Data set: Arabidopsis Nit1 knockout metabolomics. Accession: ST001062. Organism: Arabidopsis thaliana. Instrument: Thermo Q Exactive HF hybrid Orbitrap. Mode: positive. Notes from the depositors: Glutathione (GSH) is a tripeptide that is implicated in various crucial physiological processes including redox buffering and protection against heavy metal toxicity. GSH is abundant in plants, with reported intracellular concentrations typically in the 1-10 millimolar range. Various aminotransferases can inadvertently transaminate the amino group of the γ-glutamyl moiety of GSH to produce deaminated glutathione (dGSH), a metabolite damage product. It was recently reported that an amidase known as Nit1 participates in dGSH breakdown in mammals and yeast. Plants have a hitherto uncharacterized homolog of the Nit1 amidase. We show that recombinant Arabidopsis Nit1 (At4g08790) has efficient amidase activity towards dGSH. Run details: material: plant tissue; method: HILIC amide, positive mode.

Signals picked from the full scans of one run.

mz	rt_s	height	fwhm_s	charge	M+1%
230.031	82	1.1e6	1	-	-
132.102	82	1.1e6	2	-	-
182.081	82	1.0e6	2	-	-
86.060	82	6.8e6	2	-	-
156.102	82	5.2e6	2	-	-
251.088	82	4.3e6	2	-	-
266.034	82	4.1e6	2	-	-
321.148	82	3.2e6	2	-	-
174.113	82	3.0e6	2	1	18
212.023	82	2.6e6	2	-	-
191.085	82	2.3e6	1	-	-
116.071	82	1.5e6	9	-	-
195.992	82	1.4e6	2	-	-
128.107	82	1.2e6	2	-	-
139.075	82	1.1e6	2	-	-
111.055	82	1.0e6	3	-	-
130.050	82	5.8e6	2	1	6
159.113	82	2.3e6	2	-	-
112.039	82	1.7e6	2	-	-
137.060	82	1.1e6	3	-	-
610.214	83	7.3e6	2	1	31
571.473	83	6.9e6	2	1	40
760.513	83	6.7e6	2	1	44
144.982	83	5.0e6	2	-	-
573.488	83	4.8e6	2	1	43
762.528	83	4.5e6	2	1	46
188.092	83	2.7e6	2	-	-
229.071	83	2.6e6	2	-	-
192.077	83	2.3e6	2	1	9
549.488	83	2.2e6	2	1	44
579.535	83	2.2e6	2	1	39
575.504	83	2.2e6	2	1	40
194.067	83	2.0e6	2	-	-
264.108	83	1.9e6	2	-	-
593.187	83	1.8e6	2	-	-
764.543	83	1.7e6	2	1	40
743.487	83	1.6e6	2	1	47
745.501	83	1.1e6	2	1	54
768.575	83	1.0e6	2	1	40
738.529	83	1.0e6	1	-	-
176.074	83	1.0e6	2	-	-
63.907	83	1.0e6	2	-	-
84.045	83	7.8e6	2	1	5
239.149	83	5.8e6	2	1	12
256.176	83	4.4e6	2	1	10
207.065	83	4.1e6	3	1	11
212.149	83	3.1e6	2	-	-
365.171	83	1.1e6	2	1	17
351.108	83	1.0e6	2	-	-
354.068	84	8.6e6	2	1	13
300.202	84	4.0e6	2	1	13
118.065	84	2.0e6	6	-	-
374.145	84	1.9e6	2	1	18
524.177	84	1.2e6	2	1	22
144.982	84	5.0e6	5	-	-
102.128	84	5.0e6	13	-	-
344.228	84	3.7e6	2	1	13
84.045	84	2.7e6	3	-	-
146.980	84	2.2e6	4	-	-
61.040	84	9.7e5	10	-	-
279.138	85	7.1e6	2	1	11
149.074	85	4.8e6	2	1	5
88.076	85	4.1e6	3	-	-
388.255	85	2.7e6	2	1	17
164.074	85	2.3e6	2	1	7
261.127	85	1.9e6	2	1	10
176.071	85	1.2e6	2	1	12
111.055	85	1.8e6	2	-	-
125.071	85	1.6e6	3	1	6
89.071	85	8.4e6	1	1	3
432.281	85	1.2e6	3	1	21
168.123	86	8.7e6	2	1	6
118.065	86	1.9e6	5	-	-
213.064	86	1.3e6	2	1	12
229.038	86	1.2e6	2	1	13
128.071	86	9.6e5	5	1	10
181.097	87	1.6e6	2	1	10
189.053	87	1.5e6	2	-	-
194.031	87	1.1e6	2	-	-
88.076	87	4.1e6	3	-	-
252.018	88	3.0e6	4	1	8
139.087	88	9.7e5	3	1	7
146.060	89	2.0e6	6	-	-
118.086	90	2.1e6	3	1	5
118.065	90	1.8e6	3	-	-
203.110	90	1.1e6	4	1	11
410.131	91	2.0e6	6	1	19
116.071	91	1.2e6	8	-	-
232.120	92	1.2e6	20	1	3
144.982	93	4.1e6	5	-	-
102.128	93	4.0e6	3	-	-
166.036	93	1.6e6	2	1	6
118.065	94	1.7e6	6	-	-
121.966	96	1.1e6	1	-	-
191.082	96	5.2e6	3	1	10
61.040	96	1.2e6	15	-	-
116.071	97	1.7e6	8	-	-
195.123	97	1.4e6	7	1	11
103.956	97	4.2e6	3	1	2
121.966	97	3.0e6	2	-	-
118.065	97	1.7e6	4	-	-
123.964	97	1.3e6	3	-	-
104.071	97	1.0e6	1	-	-
126.055	98	1.8e6	6	1	7
244.227	99	1.1e6	3	1	13
151.079	99	3.4e6	3	1	6
322.092	99	2.6e6	4	1	17
104.071	99	1.9e6	9	1	5
160.076	100	1.0e6	9	1	11
123.048	100	1.2e6	3	-	-
139.050	101	5.0e6	7	1	6
88.076	101	3.9e6	9	-	-
121.040	101	3.2e6	6	1	6
214.253	101	3.1e6	3	1	14
130.050	101	2.1e6	22	-	-
228.232	101	1.1e6	2	1	12
96.044	102	1.4e6	3	1	7
308.124	102	1.3e6	3	1	16
116.071	104	1.4e6	2	-	-
121.040	105	1.8e6	4	-	-
116.071	105	1.5e6	8	-	-
396.115	105	1.0e6	5	1	14
88.076	106	3.9e6	10	-	-
206.121	107	4.3e6	3	1	10
146.064	108	5.1e6	76	-	-
387.202	109	1.2e6	5	1	25
214.085	110	1.1e6	3	-	-
61.040	110	1.1e6	16	-	-
144.982	112	3.5e6	11	-	-
137.063	112	5.6e6	1	1	11
535.181	114	3.9e6	7	1	28
808.303	114	3.0e6	11	1	42
303.134	114	1.3e6	4	1	18
130.086	114	9.9e5	3	1	7
829.232	114	9.6e5	12	1	44
122.097	115	5.3e6	3	1	9
235.181	115	1.0e6	4	1	13
144.982	117	6.4e6	5	-	-
146.980	117	2.9e6	6	-	-
168.066	117	1.7e6	22	-	-
91.054	117	1.5e6	2	-	-
210.097	117	2.7e6	4	1	7
263.176	117	1.4e6	3	1	13
202.126	117	1.1e6	9	1	14
144.175	118	1.2e6	3	1	10
118.065	118	3.5e6	10	1	12
91.054	118	2.0e6	2	-	-
88.076	119	3.5e6	2	-	-
147.044	119	3.4e6	4	1	13
180.102	119	2.0e6	3	1	13
464.213	120	7.4e6	8	1	25
109.043	120	3.0e6	8	-	-
155.070	120	2.7e6	2	-	-
109.046	120	1.8e6	8	-	-
419.155	120	1.3e6	8	-	-
316.139	120	1.3e6	4	-	-
92.037	120	1.2e6	3	-	-
258.105	120	1.2e6	6	1	16
133.101	120	3.2e6	2	-	-
257.102	121	8.1e6	7	-	-
161.063	121	2.7e6	2	-	-
137.060	121	2.4e6	7	-	-
146.980	122	4.4e6	5	-	-
155.070	123	5.7e6	4	1	7
118.065	123	3.9e6	14	-	-
179.074	123	3.9e6	5	1	8
127.123	123	3.3e6	3	1	8
146.060	123	3.0e6	3	1	9
105.034	123	2.0e6	9	1	7
225.076	123	1.9e6	4	1	11
95.049	123	1.5e6	4	-	-
388.233	123	1.4e6	5	1	24
207.077	123	2.9e6	3	1	11
183.065	123	1.2e6	4	-	-
369.191	124	8.3e6	5	1	19
130.050	124	2.2e6	17	-	-
160.076	124	1.2e6	5	-	-
382.099	124	1.1e6	4	1	13
223.133	125	6.5e6	5	1	14
88.076	125	4.4e6	21	-	-
392.075	125	2.0e6	4	1	20
376.101	125	1.1e6	5	1	19
86.060	126	2.4e6	2	-	-
302.160	126	7.5e6	4	1	16
165.128	127	6.4e6	5	1	9
180.087	127	5.9e6	5	1	6
387.202	127	5.4e6	6	1	21
189.128	127	4.3e6	5	1	12
425.158	127	3.6e6	4	1	20
183.138	127	3.2e6	6	1	13
107.086	127	3.1e6	3	-	-
146.081	127	2.8e6	5	1	7
145.050	127	2.6e6	6	1	6
123.044	127	2.6e6	6	1	7
323.053	127	2.3e6	5	-	-
147.117	127	2.2e6	6	1	13
149.096	127	2.0e6	6	1	12
85.028	127	1.8e6	5	-	-
123.081	127	1.8e6	6	-	-
167.107	127	1.8e6	5	1	12
409.184	127	1.7e6	5	1	25
97.029	127	1.6e6	5	-	-
127.039	127	1.4e6	6	-	-
163.060	127	1.3e6	5	-	-
110.993	127	1.1e6	7	-	-
432.260	127	1.5e6	6	1	24
131.162	128	2.2e6	1	-	-
220.082	128	2.3e6	4	1	10
143.000	128	2.2e6	3	-	-
121.101	128	1.6e6	6	1	12
155.154	129	2.5e6	3	1	9
404.156	129	2.5e6	5	1	22
437.121	129	2.2e6	3	1	22
307.079	129	1.6e6	5	-	-
409.163	129	5.9e6	3	1	20
195.062	129	3.4e6	3	-	-
149.133	129	3.0e6	3	1	15
393.189	129	2.8e6	3	1	19
107.086	129	2.6e6	3	-	-
280.139	129	2.6e6	4	-	-
438.094	129	2.5e6	3	1	14
526.265	129	2.5e6	5	1	27
135.081	129	2.1e6	5	-	-
310.132	129	1.6e6	5	1	18
421.147	129	1.6e6	3	1	22
245.102	129	1.3e6	4	1	12
105.070	129	1.1e6	7	-	-
668.297	129	1.0e6	3	1	26
208.134	129	1.0e6	2	-	-
74.523	130	2.9e6	3	-	-
416.265	130	2.3e6	4	1	23
178.036	130	2.2e6	4	-	-
74.524	130	1.7e6	3	-	-
360.019	130	1.7e6	3	-	-
101.060	130	1.5e6	4	-	-
263.113	130	1.4e6	5	-	-
256.984	130	1.4e6	3	-	-
92.037	130	1.4e6	3	-	-
173.133	130	1.1e6	5	-	-
163.148	130	1.1e6	5	-	-
151.112	130	9.6e5	9	-	-
103.956	130	1.5e6	7	-	-
121.966	131	1.5e6	5	-	-
366.213	132	6.4e6	7	1	15
319.150	132	3.2e6	4	1	13
376.197	132	2.4e6	5	1	22
197.117	132	2.0e6	4	1	12
207.102	132	1.5e6	4	1	11
169.122	132	1.0e6	8	-	-
250.094	132	1.0e6	4	-	-
187.133	132	1.5e6	4	1	14
158.027	133	4.1e6	6	-	-
268.139	133	1.8e6	4	1	13
274.129	133	1.2e6	4	1	8
233.165	133	1.1e6	2	-	-
197.092	134	9.6e5	5	1	16
173.071	136	8.2e6	4	1	14
118.065	136	2.4e6	8	-	-
175.148	136	1.8e6	5	1	13
227.128	136	1.5e6	5	1	13
373.080	136	1.1e6	4	1	18
133.052	136	9.7e5	4	-	-
431.393	137	7.0e6	3	1	31
184.061	137	2.7e6	8	-	-
91.054	137	2.1e6	4	1	8
239.128	137	1.9e6	4	1	13
387.129	137	1.2e6	5	1	18
92.037	137	1.1e6	3	-	-
380.182	137	1.1e6	3	-	-
309.074	137	1.0e6	3	-	-
170.118	137	7.0e6	24	-	-
282.155	137	5.9e6	5	1	12
223.133	137	4.3e6	7	1	15
242.087	137	4.2e6	35	-	-
130.050	137	4.1e6	13	-	-
418.208	137	3.9e6	4	1	19
188.128	137	3.3e6	56	-	-
439.223	137	2.6e6	3	1	27
186.076	137	2.4e6	7	1	9
206.066	137	1.7e6	6	-	-
385.186	137	1.6e6	11	1	24
156.066	137	1.2e6	4	-	-
226.152	137	1.1e6	6	-	-
157.097	137	9.8e5	15	-	-
189.040	138	1.7e6	23	-	-
243.098	138	3.0e6	4	1	12
130.159	139	6.4e6	4	1	8
290.069	139	1.7e6	9	-	-
205.123	139	1.5e6	6	1	12
402.213	139	9.8e5	7	-	-
116.143	140	1.5e6	3	-	-
207.178	141	1.4e6	2	-	-
300.148	141	1.2e6	5	-	-
283.121	141	2.6e6	4	1	13
251.092	142	8.6e6	2	1	13
403.361	142	7.3e6	3	1	25
176.071	142	4.5e6	4	1	13
130.050	142	4.2e6	4	-	-
77.539	142	3.6e6	2	-	-
121.068	142	2.2e6	5	-	-
77.541	142	2.2e6	2	-	-
183.065	142	1.4e6	7	-	-
362.145	142	1.3e6	5	-	-
321.077	142	1.1e6	4	-	-
535.181	142	1.1e6	9	1	25
170.081	142	1.0e6	4	-	-
100.076	142	7.3e6	5	-	-
309.158	142	1.3e6	2	-	-
214.085	143	1.5e6	3	-	-
266.160	144	2.4e6	5	1	10
92.037	144	1.4e6	9	-	-
188.092	144	1.4e6	12	-	-
195.062	144	1.0e6	4	-	-
118.065	145	2.9e6	3	-	-
388.200	146	2.8e6	5	1	18
328.067	146	2.7e6	7	-	-
284.150	146	1.2e6	2	-	-
171.077	146	1.1e6	10	-	-
147.044	146	1.1e6	6	-	-
239.092	146	5.5e6	6	1	14
381.114	146	4.7e6	11	-	-
346.077	146	4.1e6	11	1	15
120.045	146	2.5e6	5	-	-
316.139	146	2.1e6	5	1	15
322.186	146	1.8e6	6	1	15
149.137	146	1.8e6	3	-	-
375.330	147	6.6e6	4	1	23
254.139	147	5.9e6	2	1	14
532.218	147	1.6e6	2	1	30
310.024	147	1.5e6	6	-	-
326.160	147	1.3e6	3	-	-
122.097	147	1.1e6	37	-	-
298.186	148	5.6e6	4	1	17
271.165	148	4.4e6	19	1	14
164.074	148	3.1e6	2	-	-
281.160	148	2.8e6	4	1	12
144.138	148	2.7e6	5	-	-
257.102	148	2.5e6	7	1	13
221.117	148	2.5e6	7	1	14
101.060	148	2.1e6	2	-	-
464.213	148	1.5e6	5	1	17
138.055	148	1.5e6	4	-	-
161.045	148	1.2e6	13	-	-
160.076	148	1.1e6	8	-	-
155.070	148	1.8e6	8	1	11
113.023	150	3.2e6	3	-	-
101.060	150	2.5e6	2	-	-
275.076	151	2.6e6	6	1	13
124.087	151	1.0e6	27	-	-
302.160	151	2.4e6	6	1	14
136.062	151	1.2e6	8	-	-
403.361	151	1.0e6	2	-	-
285.097	152	4.2e6	6	1	13
203.158	152	3.3e6	2	-	-
113.023	152	3.2e6	4	1	6
103.131	152	2.3e6	4	-	-
145.050	152	2.3e6	13	1	8
342.213	152	1.8e6	4	-	-
178.134	152	1.8e6	3	-	-
369.191	152	1.7e6	6	1	19
85.028	152	1.7e6	9	-	-
313.032	152	1.3e6	5	-	-
425.157	152	1.3e6	7	1	26
175.148	152	1.2e6	6	1	9
132.102	152	2.5e6	3	-	-
112.039	152	1.5e6	12	-	-
280.139	152	1.0e6	9	-	-
197.067	152	1.0e6	5	-	-
179.143	152	9.6e5	7	-	-
458.218	153	8.5e6	2	1	25
192.066	153	5.7e6	7	1	10
165.128	153	3.8e6	6	1	14
116.071	153	3.3e6	12	-	-
189.128	153	3.1e6	7	1	14
107.086	153	2.2e6	7	-	-
183.138	153	2.1e6	7	-	-
147.117	153	1.7e6	7	1	12
532.218	153	1.6e6	3	1	31
123.044	153	1.5e6	8	-	-
123.081	153	1.5e6	7	-	-
149.096	153	1.4e6	7	-	-
268.139	153	1.0e6	6	-	-
161.111	154	2.7e6	2	-	-
146.118	154	3.7e6	3	1	9
167.107	155	1.1e6	8	-	-
375.330	155	1.0e6	3	-	-
224.128	156	3.9e6	2	1	11
81.034	156	3.0e6	2	-	-
234.134	156	2.3e6	7	1	8
237.112	156	6.5e6	4	1	15
209.154	156	6.5e6	6	1	14
371.207	156	6.2e6	6	1	20
133.101	156	5.1e6	5	1	11
359.170	156	3.7e6	6	1	16
116.071	156	3.3e6	3	1	6
137.096	156	3.3e6	6	1	11
207.077	156	2.0e6	4	1	13
284.113	156	1.7e6	6	1	15
442.171	156	1.5e6	4	1	23
190.107	156	1.4e6	5	1	14
